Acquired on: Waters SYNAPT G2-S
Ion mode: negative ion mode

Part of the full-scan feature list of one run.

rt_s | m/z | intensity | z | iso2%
118 | 407.065 | 8.9e3 | 1 | -
118 | 238.075 | 7.7e3 | - | -
118 | 163.040 | 6.1e3 | - | -
118 | 609.145 | 3.4e3 | - | -
118 | 135.045 | 3.0e3 | - | -
118 | 491.104 | 2.7e3 | - | -
118 | 389.091 | 2.3e3 | - | -
118 | 162.092 | 1.9e3 | - | -
119 | 230.996 | 3.3e5 | 1 | 3
119 | 151.040 | 1.8e4 | 1 | -
119 | 258.991 | 1.3e4 | 1 | -
119 | 307.094 | 4.5e3 | 1 | -
119 | 399.094 | 3.9e3 | 1 | -
119 | 188.092 | 3.8e3 | - | -
119 | 309.010 | 3.8e3 | - | -
119 | 234.080 | 2.5e3 | - | -
119 | 419.192 | 2.4e3 | - | -
119 | 252.979 | 2.2e3 | - | -
119 | 484.983 | 2.0e3 | - | -
119 | 179.034 | 1.8e3 | - | -
120 | 324.072 | 1.4e4 | 1 | -
120 | 297.145 | 1.2e4 | - | -
120 | 299.077 | 5.6e3 | - | -
120 | 414.141 | 5.1e3 | - | -
120 | 304.049 | 3.5e3 | - | -
120 | 475.110 | 3.4e3 | - | -
120 | 203.997 | 2.9e3 | - | -
120 | 175.097 | 2.7e3 | - | -
120 | 306.101 | 2.5e3 | - | -
120 | 261.088 | 2.1e3 | - | -
120 | 228.088 | 2.1e3 | - | -
120 | 403.197 | 1.8e3 | - | -
121 | 144.045 | 3.6e4 | 1 | -
121 | 433.114 | 2.2e4 | - | -
121 | 302.034 | 1.3e4 | 1 | 5
121 | 137.024 | 4.1e3 | - | -
121 | 215.092 | 2.6e3 | - | -
123 | 204.981 | 2.2e5 | 1 | 3
123 | 125.024 | 1.8e4 | 1 | -
123 | 421.077 | 1.5e4 | - | -
123 | 222.077 | 1.2e4 | 1 | -
123 | 156.066 | 1.0e4 | - | -
123 | 286.002 | 3.9e3 | 1 | -
123 | 355.067 | 3.8e3 | - | -
123 | 303.017 | 2.5e3 | - | -
123 | 417.176 | 2.3e3 | 1 | -
123 | 313.056 | 2.3e3 | - | -
123 | 123.008 | 2.1e3 | - | -
123 | 389.182 | 2.1e3 | - | -
123 | 223.062 | 2.0e3 | - | -
124 | 285.061 | 3.0e4 | - | -
124 | 329.088 | 7.4e3 | - | -
124 | 278.106 | 3.4e3 | - | -
124 | 457.183 | 3.2e3 | - | -
124 | 227.997 | 3.2e3 | - | -
124 | 190.054 | 3.0e3 | - | -
124 | 230.012 | 2.5e3 | - | -
124 | 365.144 | 2.0e3 | - | -
124 | 148.042 | 1.9e3 | - | -
125 | 336.072 | 2.6e5 | 1 | -
125 | 160.040 | 4.3e4 | 1 | -
125 | 175.024 | 2.9e4 | 1 | -
125 | 113.024 | 1.8e4 | 1 | -
125 | 358.054 | 7.3e3 | - | -
125 | 176.002 | 4.3e3 | - | -
125 | 695.134 | 2.7e3 | - | -
125 | 497.077 | 2.4e3 | - | -
125 | 350.128 | 2.2e3 | 1 | -
125 | 356.097 | 1.9e3 | - | -
125 | 200.986 | 1.9e3 | - | -
126 | 188.986 | 6.3e5 | 1 | 3
126 | 109.029 | 6.7e4 | 1 | -
126 | 247.028 | 9.4e3 | 1 | -
126 | 242.049 | 7.1e3 | - | -
126 | 400.962 | 5.1e3 | - | -
126 | 293.123 | 4.2e3 | - | -
127 | 158.082 | 6.1e4 | 1 | -
127 | 408.090 | 5.3e4 | 1 | -
127 | 341.088 | 1.7e4 | 1 | -
127 | 407.102 | 6.5e3 | - | -
127 | 206.045 | 4.5e3 | - | -
127 | 162.056 | 3.5e3 | - | -
127 | 293.016 | 2.6e3 | - | -
127 | 212.002 | 2.5e3 | - | -
127 | 327.109 | 2.4e3 | - | -
127 | 383.099 | 2.1e3 | - | -
128 | 175.061 | 6.9e4 | - | -
128 | 157.050 | 2.1e3 | - | -
129 | 433.114 | 2.6e4 | 1 | -
129 | 233.012 | 1.9e3 | - | -
130 | 443.167 | 5.1e4 | - | -
130 | 281.114 | 1.0e4 | - | -
130 | 313.086 | 7.0e3 | - | -
130 | 455.069 | 6.3e3 | 1 | 16
130 | 405.212 | 5.8e3 | - | -
130 | 457.183 | 5.7e3 | - | -
130 | 220.061 | 5.4e3 | - | -
130 | 541.135 | 5.3e3 | - | -
130 | 241.119 | 4.2e3 | - | -
130 | 176.017 | 3.2e3 | 1 | -
130 | 675.173 | 2.6e3 | - | -
130 | 255.089 | 2.5e3 | - | -
130 | 357.120 | 1.9e3 | - | -
131 | 204.981 | 4.6e4 | - | -
131 | 387.166 | 3.3e4 | 1 | 4
131 | 252.087 | 1.7e4 | - | -
131 | 457.146 | 6.3e3 | - | -
131 | 294.101 | 5.9e3 | - | -
131 | 375.131 | 5.7e3 | - | -
131 | 445.078 | 2.8e3 | - | -
131 | 269.046 | 2.1e3 | - | -
131 | 415.161 | 1.9e3 | - | -
132 | 158.082 | 2.0e4 | - | -
132 | 403.197 | 1.7e4 | 1 | -
132 | 159.066 | 5.5e3 | - | -
132 | 230.103 | 3.2e3 | 1 | -
132 | 222.077 | 3.2e3 | - | -
132 | 339.112 | 2.2e3 | - | -
134 | 308.098 | 2.7e4 | 1 | -
134 | 308.077 | 1.6e4 | - | -
134 | 216.981 | 1.4e4 | 1 | 5
134 | 305.070 | 6.3e3 | 1 | -
134 | 363.166 | 5.4e3 | 1 | -
134 | 261.088 | 4.5e3 | - | -
134 | 188.092 | 1.8e3 | - | -
135 | 338.088 | 1.2e5 | 1 | 2
135 | 242.996 | 1.1e4 | 1 | -
135 | 275.022 | 9.8e3 | 1 | 5
135 | 162.055 | 9.0e3 | - | -
135 | 163.040 | 3.6e3 | 1 | -
135 | 389.182 | 3.1e3 | - | -
135 | 193.035 | 2.7e3 | - | -
136 | 273.007 | 2.8e4 | - | -
136 | 431.192 | 6.6e3 | - | -
136 | 193.050 | 6.3e3 | 1 | -
136 | 234.080 | 2.6e3 | - | -
136 | 129.055 | 1.8e3 | - | -
137 | 269.114 | 1.6e4 | - | -
137 | 364.140 | 1.3e4 | - | -
137 | 399.166 | 8.9e3 | 1 | -
137 | 274.005 | 6.9e3 | - | -
137 | 210.077 | 5.7e3 | - | -
137 | 382.057 | 2.8e3 | 1 | -
138 | 178.051 | 5.4e5 | 1 | -
138 | 429.083 | 2.3e5 | 1 | 3
138 | 172.991 | 1.5e5 | 1 | 3
138 | 404.193 | 1.2e5 | 1 | -
138 | 134.061 | 9.7e4 | - | -
138 | 253.050 | 6.0e4 | 1 | -
138 | 175.024 | 1.6e4 | 1 | -
138 | 319.139 | 8.8e3 | 1 | -
138 | 113.024 | 7.6e3 | - | -
138 | 287.125 | 3.7e3 | - | -
138 | 250.072 | 3.1e3 | - | -
138 | 203.002 | 3.1e3 | - | -
138 | 231.992 | 2.6e3 | - | -
138 | 179.035 | 2.5e3 | - | -
138 | 254.103 | 2.4e3 | - | -
138 | 415.162 | 2.1e3 | 1 | -
139 | 215.002 | 2.1e4 | 1 | 4
139 | 725.221 | 9.2e3 | - | -
139 | 258.991 | 8.7e3 | 1 | 4
139 | 239.997 | 8.1e3 | 1 | 5
139 | 527.050 | 6.7e3 | - | -
139 | 160.040 | 5.9e3 | 1 | -
139 | 273.092 | 5.3e3 | - | -
139 | 405.213 | 4.6e3 | - | -
139 | 135.045 | 4.3e3 | - | -
139 | 285.171 | 3.2e3 | - | -
140 | 295.130 | 1.1e5 | 1 | -
140 | 401.182 | 1.6e4 | 1 | -
140 | 222.080 | 5.7e3 | - | -
141 | 387.166 | 7.3e3 | - | -
142 | 741.139 | 8.5e4 | 1 | -
142 | 348.087 | 6.8e4 | 1 | -
142 | 593.087 | 7.0e3 | - | -
142 | 332.081 | 6.7e3 | - | -
143 | 371.135 | 9.1e3 | - | -
143 | 287.023 | 2.2e3 | - | -
145 | 245.012 | 2.1e6 | 1 | 4
145 | 165.055 | 5.2e4 | - | -
145 | 404.193 | 4.6e4 | - | -
145 | 651.217 | 5.2e3 | - | -
146 | 513.014 | 3.9e4 | 1 | 12
146 | 324.969 | 8.4e3 | - | -
146 | 1034.153 | 3.6e3 | - | -
146 | 508.059 | 3.2e3 | 1 | 14
146 | 775.000 | 1.9e3 | - | -
146 | 301.140 | 1.9e3 | - | -
147 | 180.066 | 2.5e3 | - | -
148 | 528.985 | 6.0e3 | - | -
148 | 129.055 | 3.2e3 | - | -
150 | 491.033 | 7.1e3 | 1 | 10
150 | 299.077 | 4.5e3 | - | -
150 | 243.124 | 2.0e3 | - | -
150 | 483.097 | 1.9e3 | 1 | 19
151 | 677.119 | 9.8e3 | 1 | 10
151 | 121.029 | 3.3e3 | - | -
151 | 644.108 | 2.5e3 | 1 | -
151 | 255.066 | 2.2e3 | 1 | -
